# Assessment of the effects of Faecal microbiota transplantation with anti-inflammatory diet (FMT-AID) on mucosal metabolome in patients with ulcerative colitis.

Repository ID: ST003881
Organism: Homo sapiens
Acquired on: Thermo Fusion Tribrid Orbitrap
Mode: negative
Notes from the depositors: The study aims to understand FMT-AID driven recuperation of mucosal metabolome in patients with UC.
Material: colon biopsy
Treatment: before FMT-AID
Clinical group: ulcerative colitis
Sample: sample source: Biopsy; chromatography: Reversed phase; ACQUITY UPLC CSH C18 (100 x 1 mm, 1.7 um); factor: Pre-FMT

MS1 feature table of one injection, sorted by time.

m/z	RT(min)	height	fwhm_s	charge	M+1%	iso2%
128.959	5.29	2.3e4	359	-	-	-
221.093	5.29	2.2e4	12	-	-	-
450.088	5.29	1.6e4	11	-	-	-
208.934	5.29	9.4e3	52	-	-	-
121.944	5.29	6.7e3	50	-	-	-
589.114	5.32	2.3e4	60	-	-	-
175.061	5.32	2.3e4	18	-	-	-
112.999	5.32	2.2e4	12	-	-	-
245.114	5.32	1.8e4	9	-	-	-
316.152	5.32	1.6e4	11	-	-	-
143.071	5.32	1.4e4	245	-	-	-
89.034	5.32	9.5e3	12	-	-	-
232.932	5.32	6.9e3	28	-	-	-
90.994	5.35	4.7e4	27	-	-	-
167.032	5.35	3.7e4	9	-	-	-
612.348	5.35	3.3e4	11	1	28	-
365.136	5.35	3.3e4	9	-	-	-
213.038	5.35	2.5e4	9	-	-	-
229.003	5.35	1.9e4	7	-	-	-
235.020	5.35	1.5e4	7	-	-	-
83.050	5.35	1.5e4	7	-	-	-
171.947	5.35	1.3e4	206	-	-	-
237.062	5.35	1.3e4	306	-	-	-
101.061	5.35	1.1e4	7	-	-	-
116.915	5.35	8.7e3	220	-	-	-
197.022	5.35	6.1e3	30	-	-	-
112.040	5.38	3.4e4	96	-	-	-
407.045	5.38	2.3e4	9	-	-	-
274.996	5.38	2.2e4	50	-	-	-
469.015	5.38	2.0e4	9	-	-	-
261.041	5.38	1.7e4	7	-	-	-
351.013	5.38	1.7e4	7	-	-	-
298.141	5.38	1.5e4	7	-	-	-
192.014	5.38	7.9e3	41	-	-	-
201.077	5.38	7.5e3	16	-	-	-
394.011	5.41	4.5e4	9	-	-	-
348.005	5.41	3.9e4	9	-	-	-
401.028	5.41	3.3e4	9	-	-	-
124.040	5.41	2.7e4	331	-	-	-
393.178	5.41	2.5e4	9	-	-	-
